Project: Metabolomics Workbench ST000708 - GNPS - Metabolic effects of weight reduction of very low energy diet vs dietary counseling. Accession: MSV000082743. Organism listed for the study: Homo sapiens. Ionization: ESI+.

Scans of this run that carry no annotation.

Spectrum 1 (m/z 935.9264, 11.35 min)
{"peaks": {"549.4862": 79,"550.4918": 133,"577.5165": 389,"578.5189": 715,"605.5473": 119,"606.5533": 243,"633.5818": 153,"634.5855": 325,"635.5964": 450,"636.5995": 970,"661.6110": 359,"662.6119": 999,"663.6253": 52,"664.6358": 104,"689.6461": 38,"690.6427": 115}}

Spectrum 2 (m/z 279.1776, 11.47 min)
{"peaks": {"54.9883": 30,"98.9765": 999,"149.0234": 345,"158.0115": 23,"158.9950": 317,"159.0323": 683,"201.0465": 151,"205.0865": 31,"219.0535": 178,"219.0898": 164}}

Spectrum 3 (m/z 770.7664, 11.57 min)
{"peaks": {"83.0860": 28,"97.1016": 15,"111.1145": 25,"135.1181": 13,"167.1762": 14,"181.1936": 23,"184.0765": 65,"277.2076": 18,"287.2339": 44,"305.2339": 19,"375.3148": 13,"375.4105": 13,"447.4758": 27,"473.5053": 14,"475.5287": 283,"475.5492": 19,"492.5569": 14,"525.4719": 40,"557.5515": 41,"588.8051": 16,"611.6542": 64,"752.6406": 18,"753.4930": 24,"753.7526": 611,"753.7973": 47,"770.7681": 999}}

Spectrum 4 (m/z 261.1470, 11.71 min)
{"peaks": {"83.0008": 40,"98.9757": 999,"99.9795": 235,"131.0856": 44,"135.1164": 30,"140.0015": 196,"140.9636": 57,"141.0038": 126,"141.0411": 197,"158.9937": 174,"159.0332": 193,"159.9660": 49,"159.9934": 61,"160.0073": 33,"160.0371": 224,"198.0537": 36,"200.0618": 55,"200.9716": 50,"201.0190": 134,"201.0366": 48,"201.0631": 258,"201.0895": 41,"201.1010": 27,"201.1196": 46,"215.0925": 33,"219.1411": 86,"242.9718": 188,"243.1234": 30}}

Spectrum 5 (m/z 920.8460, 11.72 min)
{"peaks": {"367.3368": 43,"369.3495": 40,"535.4606": 19,"621.5809": 25,"621.6176": 56,"623.5764": 958,"647.5783": 272,"647.6363": 236,"903.8571": 41,"920.8463": 999}}

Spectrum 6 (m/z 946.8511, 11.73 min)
{"peaks": {"201.1622": 27,"367.3382": 29,"369.3514": 210,"391.3998": 22,"499.4577": 26,"561.4736": 40,"563.5478": 21,"577.5182": 151,"605.5521": 36,"621.6079": 25,"623.5710": 76,"623.6052": 28,"645.6447": 50,"647.6253": 999,"649.5887": 958,"673.6498": 831,"673.7023": 39,"929.8214": 34,"929.8636": 28,"929.8947": 125}}

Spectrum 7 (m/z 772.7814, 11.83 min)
{"peaks": {"97.1013": 17,"111.1171": 22,"125.1336": 17,"279.2314": 33,"298.2727": 35,"475.5228": 361,"492.5483": 52,"517.4963": 20,"571.6149": 30,"643.6368": 40,"755.7623": 763,"772.7910": 999}}

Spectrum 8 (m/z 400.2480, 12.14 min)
{"peaks": {"88.1133": 999,"102.1274": 21,"256.9709": 63,"271.1540": 102,"279.9330": 40,"300.1628": 33,"338.9662": 63,"339.9754": 216,"383.2823": 121,"400.2505": 609}}

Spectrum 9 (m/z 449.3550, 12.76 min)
{"peaks": {"59.0630": 999,"102.1282": 24}}

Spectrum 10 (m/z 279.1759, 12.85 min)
{"peaks": {"54.9887": 24,"98.9762": 999,"149.0233": 307,"158.9958": 276,"159.0327": 669,"201.0463": 137,"205.0855": 27,"219.0542": 175,"219.0902": 154}}

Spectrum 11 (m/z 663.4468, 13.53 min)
{"peaks": {"88.1142": 23,"102.1284": 49,"383.1306": 12,"439.2055": 75,"495.2671": 247,"551.3265": 195,"562.3990": 136,"562.4349": 11,"576.4193": 243,"603.2657": 15,"607.3904": 255,"663.4507": 999}}

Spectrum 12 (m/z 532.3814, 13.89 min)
{"peaks": {"55.0212": 22,"89.0050": 25,"115.0216": 41,"143.0156": 299,"161.0281": 29,"233.1886": 21,"277.2156": 49,"329.2136": 338,"347.2272": 20,"403.2295": 55,"515.3572": 193,"515.4119": 999,"532.3841": 692}}

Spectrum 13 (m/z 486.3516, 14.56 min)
{"peaks": {"88.1131": 464,"366.0107": 10,"399.2492": 31,"413.2608": 42,"486.3517": 999}}

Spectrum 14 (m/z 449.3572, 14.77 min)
{"peaks": {"59.0628": 999,"102.1291": 20,"366.2153": 23}}

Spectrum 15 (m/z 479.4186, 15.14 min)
{"peaks": {"88.1133": 999,"89.1165": 230}}

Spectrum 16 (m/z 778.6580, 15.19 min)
{"peaks": {"193.0155": 50,"221.0474": 204,"237.0443": 35,"461.2926": 89,"473.3290": 299,"489.3194": 31,"491.3406": 41,"701.5637": 34,"713.5787": 68,"725.6097": 102,"743.6194": 999,"760.6279": 21,"761.6272": 109,"778.6595": 784}}

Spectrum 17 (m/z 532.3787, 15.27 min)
{"peaks": {"55.0209": 29,"89.0056": 24,"115.0204": 35,"133.0869": 21,"143.0153": 302,"161.0265": 24,"277.2155": 59,"329.2141": 391,"347.2195": 23,"403.2297": 81,"515.3576": 191,"515.4119": 999,"532.3837": 658}}

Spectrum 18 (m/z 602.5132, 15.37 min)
{"peaks": {"88.1127": 369,"212.1174": 46,"542.2288": 13,"602.5128": 999}}

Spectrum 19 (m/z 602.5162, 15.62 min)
{"peaks": {"88.1126": 999,"212.1113": 85,"212.1221": 96,"525.2184": 35}}

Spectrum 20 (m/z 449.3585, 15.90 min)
{"peaks": {"59.0635": 999}}

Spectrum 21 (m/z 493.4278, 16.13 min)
{"peaks": {"60.0835": 25,"102.1282": 999,"103.1318": 261,"363.1680": 21,"364.1765": 53,"420.2387": 39,"476.2984": 85}}

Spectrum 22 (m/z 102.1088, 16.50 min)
{"peaks": {"58.0680": 178,"60.0472": 999,"60.0836": 442,"72.0827": 29,"74.0977": 122}}

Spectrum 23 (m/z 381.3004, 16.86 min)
{"peaks": {"88.1146": 31,"98.9762": 11,"102.1274": 69,"103.1344": 11,"200.9718": 77,"216.9356": 12,"216.9891": 28,"220.9138": 13,"260.9108": 14,"260.9575": 352,"261.0253": 77,"278.9816": 14,"279.0948": 7,"280.0812": 7,"280.0983": 11,"294.1861": 15,"298.9578": 26,"299.0038": 15,"320.9406": 34,"320.9511": 27,"321.0035": 65,"321.0588": 8,"321.0734": 8,"321.1056": 11,"321.2080": 15,"364.1848": 12,"381.2973": 999}}

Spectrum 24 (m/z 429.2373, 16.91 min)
{"peaks": {"88.1120": 25,"102.1289": 19,"103.1302": 11,"221.0061": 8,"308.9291": 14,"308.9558": 35,"308.9745": 18,"325.0048": 28,"341.0210": 15,"368.9688": 134,"369.1296": 20,"376.9135": 5,"383.3336": 46,"384.9933": 41,"429.2411": 999}}

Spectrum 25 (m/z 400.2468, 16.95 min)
{"peaks": {"88.1131": 999,"102.1292": 28,"128.9517": 27,"219.9214": 56,"220.9183": 59,"227.0227": 24,"235.9361": 24,"256.9680": 38,"257.9648": 73,"271.1506": 59,"279.8778": 27,"279.9311": 40,"338.9747": 44,"339.9347": 29,"339.9683": 354,"340.0140": 22,"340.0505": 22,"383.2894": 35,"383.3060": 23,"400.2509": 587}}

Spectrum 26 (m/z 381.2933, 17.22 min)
{"peaks": {"88.1126": 34,"98.9786": 17,"102.1297": 43,"102.9696": 9,"103.1321": 16,"200.9704": 46,"216.9868": 46,"218.9531": 10,"238.9317": 10,"259.9428": 14,"260.9584": 374,"261.0307": 62,"280.0967": 52,"280.1682": 11,"286.9470": 15,"298.1406": 26,"298.9489": 22,"320.9474": 71,"320.9969": 25,"321.0182": 50,"321.0893": 46,"321.1981": 27,"364.3049": 8,"381.2966": 999}}

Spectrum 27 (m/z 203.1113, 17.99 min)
{"peaks": {"82.9988": 999,"101.0085": 716,"101.9492": 58,"102.0923": 49,"111.0088": 42,"142.9719": 37,"143.0188": 106,"143.0539": 649,"161.9642": 51,"162.0084": 22,"203.1119": 317}}

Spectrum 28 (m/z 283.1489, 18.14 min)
{"peaks": {"96.9516": 62,"101.0083": 48,"102.9688": 999,"103.0070": 55,"114.9614": 875,"127.0903": 40,"143.0563": 40,"162.9882": 405,"163.0264": 668,"165.0046": 33,"171.0228": 216,"182.0050": 45,"182.0851": 40,"216.9505": 76,"216.9641": 35,"222.8843": 39,"222.9682": 44,"223.0118": 39,"223.0457": 150,"223.0835": 227,"227.0845": 237,"227.1047": 39,"241.0821": 58,"241.1189": 58,"241.1523": 72,"265.1489": 60,"265.2162": 42,"283.1483": 521}}

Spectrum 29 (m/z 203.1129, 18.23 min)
{"peaks": {"60.0478": 38,"71.9565": 62,"82.9998": 999,"98.9778": 25,"101.0095": 692,"101.9481": 77,"101.9726": 50,"102.0912": 63,"111.0044": 65,"125.0600": 32,"143.0193": 173,"143.0551": 858,"161.0633": 59,"161.0997": 32,"161.9686": 41,"185.0968": 33,"186.0777": 22,"186.1120": 26,"203.1140": 248}}

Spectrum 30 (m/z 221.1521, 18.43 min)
{"peaks": {"54.9880": 127,"62.9843": 82,"77.0393": 52,"82.9987": 933,"91.0555": 71,"98.9753": 576,"99.9796": 111,"100.9749": 999,"101.0085": 656,"101.9470": 60,"102.9690": 166,"133.0956": 137,"135.0789": 69,"137.0614": 113,"141.0736": 53,"143.0203": 169,"143.0565": 692,"159.0352": 56,"160.9971": 198,"161.0081": 113,"161.0373": 537,"161.0958": 452,"179.0693": 40,"179.1085": 139,"193.1599": 124,"203.0752": 328,"203.1143": 349,"221.1541": 364}}

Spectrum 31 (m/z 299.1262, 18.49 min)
{"peaks": {"57.0724": 27,"96.9514": 193,"98.9771": 45,"112.9245": 40,"130.9386": 836,"136.9273": 24,"153.0121": 82,"180.9795": 102,"186.9999": 999,"194.9228": 33,"216.9490": 137,"238.9153": 21,"239.0091": 21,"243.0636": 406,"280.9308": 34,"280.9600": 23,"299.1252": 614}}

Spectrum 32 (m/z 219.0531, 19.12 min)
{"peaks": {"54.9886": 76,"71.9535": 30,"98.9761": 999,"158.9959": 134,"159.0325": 282}}
